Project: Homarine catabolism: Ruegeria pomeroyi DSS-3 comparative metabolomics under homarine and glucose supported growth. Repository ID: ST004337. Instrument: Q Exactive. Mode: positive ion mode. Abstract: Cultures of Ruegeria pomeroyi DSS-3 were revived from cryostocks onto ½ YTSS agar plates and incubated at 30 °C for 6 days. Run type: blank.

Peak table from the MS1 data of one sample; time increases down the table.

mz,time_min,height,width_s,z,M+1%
364.014,14.27,3.6e4,8,-,-
211.005,14.27,1.9e4,27,-,-
440.993,14.27,1.9e4,17,-,-
711.992,14.27,1.8e4,6,-,-
596.997,14.27,1.8e4,7,-,-
231.994,14.27,1.8e4,7,-,-
152.107,14.27,1.5e4,38,-,-
310.953,14.27,1.5e4,9,-,-
482.002,14.27,1.4e4,6,-,-
233.112,14.27,1.3e4,65,-,-
244.024,14.29,8.7e4,19,1,13
134.027,14.29,5.6e4,9,-,-
880.489,14.29,4.9e4,13,-,-
134.025,14.29,4.7e4,9,-,-
202.997,14.29,3.9e4,16,-,-
345.989,14.29,3.3e4,7,-,-
276.965,14.29,2.6e4,14,-,-
317.991,14.29,2.4e4,12,-,-
577.974,14.29,2.2e4,8,-,-
254.973,14.29,2.1e4,10,-,-
535.507,14.29,2.0e4,6,-,-
100.087,14.29,1.9e4,15,-,-
766.493,14.30,4.2e4,11,-,-
650.500,14.30,3.9e4,13,-,-
235.951,14.30,3.8e4,11,-,-
465.926,14.30,3.1e4,11,-,-
122.547,14.30,3.0e4,37,-,-
882.486,14.30,2.3e4,9,-,-
61.042,14.30,2.1e4,18,-,-
880.988,14.30,1.6e4,11,-,-
232.999,14.30,1.6e4,9,-,-
823.490,14.30,1.5e4,12,-,-
262.034,14.30,1.4e4,14,-,-
140.107,14.30,1.4e4,52,-,-
236.985,14.32,2.5e4,14,-,-
825.468,14.32,1.5e4,8,-,-
62.049,14.32,1.3e4,51,-,-
711.892,14.41,1.6e4,26,-,-
597.959,14.43,7.0e4,6,-,-
712.953,14.43,5.3e4,24,-,-
714.949,14.43,1.5e4,6,-,-
484.961,14.43,1.3e4,5,-,-
602.914,14.45,2.4e4,8,-,-
215.081,14.47,1.2e5,9,-,-
487.921,14.47,3.5e4,8,-,-
717.908,14.47,2.5e4,6,-,-
486.859,14.47,2.2e4,7,-,-
492.876,14.47,2.2e4,8,-,-
601.853,14.47,2.1e4,5,-,-
72.045,14.47,1.6e4,11,-,-
445.948,14.47,1.5e4,8,-,-
330.954,14.47,1.4e4,5,-,-
450.904,14.47,1.4e4,9,-,-
372.927,14.48,4.2e4,8,-,-
240.906,14.48,3.1e4,16,-,-
273.906,14.48,2.5e4,8,-,-
607.869,14.48,1.7e4,7,-,-
259.928,14.48,1.4e4,11,-,-
228.232,14.48,1.4e4,73,-,-
257.933,14.50,9.7e4,14,-,-
220.916,14.50,6.7e4,29,-,-
377.882,14.50,2.9e4,12,-,-
417.846,14.50,2.7e4,13,-,-
412.891,14.50,2.7e4,12,-,-
335.910,14.50,1.6e4,7,-,-
491.814,14.50,1.5e4,6,-,-
401.869,14.50,1.3e4,8,-,-
278.862,14.52,9.8e4,18,-,-
176.962,14.52,4.2e4,23,-,-
261.943,14.52,2.2e4,17,-,-
322.947,14.52,2.1e4,12,-,-
338.924,14.53,5.2e4,17,-,-
398.812,14.53,3.7e4,11,-,-
224.992,14.53,2.0e4,21,-,-
236.890,14.53,2.0e4,17,-,-
356.839,14.53,1.6e4,22,-,-
166.050,14.53,1.4e4,45,-,-
404.819,14.53,1.4e4,17,-,-
340.865,14.55,3.4e4,23,-,-
270.148,14.55,2.4e4,21,-,-
264.884,14.55,2.2e4,20,-,-
254.939,14.55,1.9e4,95,-,-
132.102,14.55,1.8e4,46,-,-
144.934,14.55,1.7e4,35,-,-
199.939,14.55,1.6e4,32,-,-
215.961,14.55,1.5e4,12,-,-
123.117,14.55,1.5e4,227,-,-
382.837,14.56,6.0e4,15,-,-
112.062,14.56,4.4e4,23,-,-
281.983,14.56,3.0e4,33,-,-
297.898,14.56,2.5e4,20,-,-
354.026,14.56,1.9e4,31,-,-
280.859,14.56,1.7e4,17,-,-
294.836,14.56,1.6e4,17,-,-
151.087,14.56,1.4e4,21,-,-
158.913,14.58,7.3e4,35,-,-
318.893,14.58,3.1e4,44,-,-
319.879,14.58,2.2e4,32,-,-
86.097,14.58,1.5e4,54,-,-
360.906,14.60,1.8e4,26,-,-
120.056,14.60,1.6e4,16,-,-
306.852,14.60,1.6e4,30,-,-
198.944,14.62,3.1e4,34,-,-
396.870,14.62,1.7e4,22,-,-
223.945,14.63,3.2e4,100,-,-
205.947,14.63,2.6e4,10,-,-
303.914,14.63,2.3e4,21,-,-
460.815,14.63,1.7e4,17,-,-
284.870,14.65,3.9e4,26,-,-
84.045,14.65,1.5e4,26,-,-
240.957,14.68,7.5e4,74,-,-
193.159,14.68,1.9e4,95,-,-
106.053,14.68,1.8e4,12,-,-
154.086,14.68,1.4e4,231,-,-
166.086,14.68,1.3e4,13,-,-
190.107,14.70,1.1e5,88,-,-
300.844,14.70,2.7e4,26,-,-
148.061,14.70,2.0e4,34,-,-
438.843,14.70,1.7e4,18,-,-
165.071,14.70,1.4e4,26,-,-
236.985,14.70,1.3e4,42,-,-
85.040,14.70,1.3e4,49,-,-
395.876,14.71,1.7e4,39,-,-
133.061,14.71,1.3e4,63,-,-
100.076,14.75,1.0e5,48,-,-
92.071,14.75,1.9e4,88,-,-
222.911,14.75,1.5e4,11,-,-
258.967,14.75,1.5e4,119,-,-
204.913,14.76,3.4e4,83,-,-
262.897,14.76,2.1e4,86,-,-
239.923,14.78,5.5e4,109,-,-
224.979,14.81,3.9e4,52,-,-
140.037,14.81,1.6e4,24,-,-
498.855,14.83,1.4e4,39,-,-
180.894,14.86,8.1e4,92,-,-
164.126,14.86,8.0e4,72,-,-
138.091,14.88,6.4e4,15,-,-
125.038,14.88,3.6e4,32,-,-
373.895,14.88,1.3e4,74,-,-
218.212,14.90,1.5e4,127,-,-
201.102,14.91,3.7e4,60,-,-
329.280,14.91,1.3e4,11,-,-
196.869,14.93,1.4e4,70,-,-
340.875,14.95,1.8e4,77,-,-
88.076,14.98,1.1e5,102,-,-
276.921,14.98,2.4e4,84,-,-
191.164,15.05,1.3e4,19,-,-
126.103,15.08,1.2e5,7,-,-
117.103,15.08,9.8e4,5,-,-
103.087,15.08,7.6e4,4,-,-
117.066,15.08,7.1e4,8,-,-
124.087,15.08,6.6e4,4,-,-
115.087,15.08,6.3e4,4,-,-
109.076,15.08,6.1e4,4,-,-
127.087,15.08,5.9e4,4,-,-
126.066,15.08,5.1e4,6,-,-
112.087,15.08,4.6e4,4,-,-
145.097,15.08,4.6e4,6,-,-
113.108,15.08,4.3e4,4,-,-
114.067,15.08,4.0e4,6,-,-
210.058,15.08,3.6e4,5,-,-
154.098,15.08,3.4e4,4,-,-
146.093,15.08,3.3e4,7,-,-
166.139,15.08,3.3e4,67,-,-
100.051,15.08,3.2e4,4,-,-
136.087,15.08,3.2e4,6,-,-
150.103,15.08,3.1e4,6,-,-
367.094,15.08,3.0e4,48,-,-
127.050,15.08,2.9e4,7,-,-
128.082,15.08,2.7e4,7,-,-
152.082,15.08,2.5e4,11,-,-
85.040,15.08,2.0e4,11,-,-
170.027,15.08,1.9e4,33,-,-
103.051,15.08,1.9e4,24,-,-
108.056,15.08,1.8e4,7,-,-
141.074,15.08,1.5e4,12,-,-
256.931,15.08,1.4e4,8,-,-
170.129,15.08,1.4e4,22,-,-
132.077,15.08,1.4e4,4,-,-
174.113,15.09,1.4e4,98,-,-
250.178,15.13,2.0e4,66,-,-
166.136,15.14,1.0e5,81,-,-
260.010,15.14,1.5e4,121,-,-
261.121,15.16,3.3e4,131,-,-
300.977,15.16,2.3e4,99,-,-
222.911,15.16,1.4e4,26,-,-
85.077,15.17,3.0e4,19,-,-
379.899,15.17,1.4e4,45,-,-
228.232,15.17,1.4e4,217,-,-
149.112,15.19,5.2e4,78,-,-
338.886,15.19,2.0e4,80,-,-
171.138,15.19,1.8e4,9,-,-
149.103,15.19,1.7e4,74,-,-
452.881,15.24,1.5e4,14,-,-
84.912,15.26,2.1e4,118,-,-
106.053,15.26,1.8e4,35,-,-
238.889,15.27,1.9e4,45,-,-
75.101,15.29,1.0e5,62,-,-
270.885,15.29,1.5e4,49,-,-
150.113,15.31,2.8e4,80,-,-
298.903,15.32,2.3e4,57,-,-
133.061,15.32,1.8e4,38,-,-
316.188,15.35,3.0e4,132,-,-
356.880,15.35,2.1e4,77,-,-
138.091,15.37,6.6e4,151,-,-
134.094,15.37,2.2e4,72,-,-
316.954,15.37,1.9e4,76,-,-
156.138,15.39,1.4e4,75,-,-
169.122,15.42,1.5e4,71,-,-
140.037,15.44,1.6e4,51,-,-
236.899,15.45,1.8e4,145,-,-
278.995,15.45,1.6e4,137,-,-
140.959,15.48,3.2e4,166,-,-
105.043,15.50,6.7e4,57,-,-
119.084,15.50,1.5e4,175,-,-
124.076,15.52,1.5e4,60,-,-
78.956,15.53,5.2e4,223,-,-
250.051,15.55,2.4e4,60,-,-
165.071,15.57,2.0e4,57,-,-
184.920,15.57,1.8e4,128,-,-
277.098,15.57,1.5e4,38,-,-
234.077,15.58,8.0e4,189,-,-
220.887,15.60,1.8e4,114,-,-
160.902,15.63,2.2e4,101,-,-
142.948,15.65,6.9e4,190,-,-
252.046,15.68,2.0e4,128,-,-
294.973,15.70,2.1e4,112,-,-
220.925,15.73,6.1e4,139,-,-
151.087,15.78,1.9e4,55,-,-
135.102,15.82,1.5e4,84,-,-
240.918,15.86,2.0e4,72,-,-
63.064,15.87,2.2e4,104,-,-
75.100,15.91,5.6e4,78,-,-
315.921,15.91,3.1e4,110,-,-
219.930,15.91,1.6e4,56,-,-
218.937,15.94,3.4e4,174,-,-
239.932,15.94,1.8e4,65,-,-
171.084,15.94,1.4e4,99,-,-
180.904,15.95,1.5e4,91,-,-
300.885,15.99,2.1e4,87,-,-
242.908,16.00,2.3e4,88,-,-
152.082,16.00,1.4e4,35,-,-
86.061,16.02,7.8e4,25,-,-
131.118,16.07,2.1e4,102,-,-
299.943,16.12,1.6e4,78,-,-
278.903,16.13,4.9e4,176,-,-
88.076,16.15,9.6e4,30,-,-
275.928,16.17,2.4e4,86,-,-
294.877,16.17,1.6e4,89,-,-
62.983,16.23,1.3e5,210,-,-
234.918,16.23,2.9e4,145,-,-
218.896,16.25,3.0e4,168,-,-
168.946,16.27,3.8e4,152,-,-
140.037,16.35,1.3e4,64,-,-
136.950,16.36,3.6e4,87,-,-
203.007,16.36,1.5e4,101,-,-
280.899,16.36,1.5e4,65,-,-
156.991,16.36,1.3e4,99,-,-
250.892,16.38,1.4e4,147,-,-
162.907,16.43,1.5e4,78,-,-
274.894,16.45,1.7e4,104,-,-
217.950,16.46,2.9e4,160,-,-
104.107,16.50,3.3e4,67,-,-
184.889,16.51,1.5e4,21,-,-
164.930,16.54,4.5e4,176,-,-
186.944,16.59,4.2e4,169,-,-
186.912,16.61,1.6e4,104,-,-
222.911,16.68,1.3e4,17,-,-
216.095,16.82,1.3e4,86,-,-
218.150,16.86,1.4e4,23,-,-
108.057,16.86,1.3e4,27,-,-
219.930,16.91,1.4e4,108,-,-
226.159,16.94,1.4e4,34,-,-
268.893,16.99,2.9e4,110,-,-
95.069,17.04,2.5e4,55,-,-
353.905,17.06,1.3e4,30,-,-
100.113,17.09,1.1e5,33,1,8
76.076,17.14,2.9e4,43,-,-
268.250,17.14,1.6e4,36,-,-
202.922,17.15,9.0e4,186,-,-
146.926,17.17,1.4e4,157,-,-
127.050,17.22,1.5e4,24,-,-
108.057,17.23,1.3e4,39,-,-
165.071,17.27,1.8e4,59,-,-
117.114,17.30,3.1e4,175,-,-
100.113,17.32,1.0e5,57,-,-
218.984,17.32,2.7e4,164,-,-
133.097,17.33,4.9e4,41,-,-
116.071,17.40,4.3e4,60,-,-
125.038,17.56,4.7e4,192,-,-
96.958,17.66,6.6e4,326,-,-
136.950,17.68,3.4e4,53,-,-
478.865,17.70,1.9e4,88,-,-
88.076,17.73,1.0e5,79,-,-
136.112,17.74,1.1e5,185,-,-
416.862,17.74,1.7e4,113,-,-
400.888,17.81,7.8e4,384,-,-
422.869,17.86,1.8e4,83,-,-
158.077,17.88,4.1e4,167,-,-
88.076,17.89,9.4e4,7,-,-
86.061,17.89,8.0e4,376,-,-
352.259,17.94,2.5e4,363,-,-
73.040,17.97,6.1e4,147,-,-
402.884,17.99,1.4e4,43,-,-
379.901,17.99,1.4e4,97,-,-
456.882,18.02,1.7e4,43,-,-
138.091,18.04,6.5e4,110,-,-
156.077,18.06,3.9e4,199,-,-
270.148,18.10,1.4e4,76,-,-
176.139,18.12,4.8e4,473,-,-
401.887,18.14,2.5e4,114,-,-
382.877,18.15,1.9e4,164,-,-
119.084,18.15,1.6e4,84,-,-
148.061,18.19,1.7e4,65,-,-
457.879,18.22,2.3e4,263,-,-
62.983,18.25,1.0e5,61,-,-
165.071,18.25,1.5e4,47,-,-
101.071,18.30,1.1e5,8,-,-
392.288,18.34,1.4e4,65,-,-
474.894,18.35,3.0e4,194,-,-
286.249,18.38,2.8e4,322,-,-
101.108,18.40,2.3e4,165,-,-
269.125,18.43,9.0e4,60,-,-
373.949,18.48,1.4e4,56,-,-
479.862,18.53,1.4e4,100,-,-
118.123,18.68,4.9e4,516,-,-
322.910,18.71,4.4e4,252,-,-
397.915,18.73,2.0e4,98,-,-
391.961,18.76,6.7e4,220,-,-
89.060,18.76,1.3e4,13,-,-
156.991,18.78,1.7e4,12,-,-
98.985,18.78,1.4e4,95,-,-
88.076,18.80,1.0e5,109,-,-
495.935,18.84,1.4e4,137,-,-
304.900,18.89,1.4e4,109,-,-
522.872,18.89,1.4e4,38,-,-
123.117,18.91,1.4e4,48,-,-
300.928,19.06,1.3e4,124,-,-
149.117,19.11,1.4e4,7,-,-
469.938,19.14,2.6e4,184,-,-
320.969,19.14,1.8e4,173,-,-
398.913,19.14,1.3e4,21,-,-
125.082,19.19,2.9e4,71,-,-
395.920,19.19,1.6e4,139,-,-
396.916,19.21,5.8e4,326,-,-
112.062,19.21,3.3e4,18,-,-
518.901,19.21,1.4e4,139,-,-
80.050,19.22,8.6e4,345,-,-
75.056,19.24,1.2e5,131,-,-
97.051,19.24,1.4e4,19,-,-
101.071,19.26,1.1e5,57,-,-
578.867,19.40,1.4e4,26,-,-
216.095,19.49,1.4e4,66,-,-
142.086,19.49,1.3e4,77,-,-
147.113,19.55,1.8e4,34,-,-
212.144,19.68,1.3e4,57,-,-
392.960,19.78,2.0e4,33,-,-
362.928,19.83,1.4e4,23,-,-
125.038,19.90,5.0e4,119,-,-
61.049,19.91,1.1e5,8,-,-
74.061,20.01,9.1e4,362,-,-
165.071,20.06,2.1e4,26,-,-
244.933,20.23,2.6e4,171,-,-
138.105,20.23,1.5e4,8,-,-
313.983,20.29,1.5e4,136,-,-
149.060,20.31,1.4e4,61,-,-
402.884,20.34,1.5e4,36,-,-
318.939,20.34,1.4e4,97,-,-
143.040,20.36,9.2e4,97,-,-
138.105,20.36,4.2e4,8,-,-
154.044,20.39,1.9e4,155,-,-
123.081,20.41,2.8e4,156,-,-
478.865,20.41,1.6e4,67,-,-
212.143,20.41,1.4e4,9,-,-
138.105,20.44,5.0e4,5,-,-
60.067,20.44,4.3e4,451,-,-
500.890,20.44,1.6e4,23,-,-
95.050,20.45,4.9e4,185,-,-
266.915,20.45,1.6e4,73,-,-
66.035,20.50,1.4e4,28,-,-
184.130,20.52,1.1e5,31,-,-
167.104,20.52,5.7e4,26,-,-
187.131,20.52,3.5e4,30,-,-
178.058,20.52,1.6e4,72,-,-
133.061,20.52,1.3e4,140,-,-
167.117,20.52,1.3e4,17,-,-
122.085,20.53,4.2e4,26,-,-
61.062,20.53,2.1e4,62,-,-
207.109,20.55,1.0e5,25,-,-
173.081,20.55,1.5e4,19,-,-
76.040,20.55,1.4e4,27,-,-
88.076,20.57,1.2e5,48,-,-
229.091,20.57,3.0e4,29,-,-
248.123,20.57,1.5e4,25,-,-
440.906,20.57,1.5e4,195,-,-
227.283,20.57,1.4e4,27,-,-
175.119,20.58,1.2e5,37,-,-
229.117,20.58,3.2e4,27,-,-
141.066,20.58,1.4e4,19,-,-
138.105,20.60,6.8e4,6,-,-
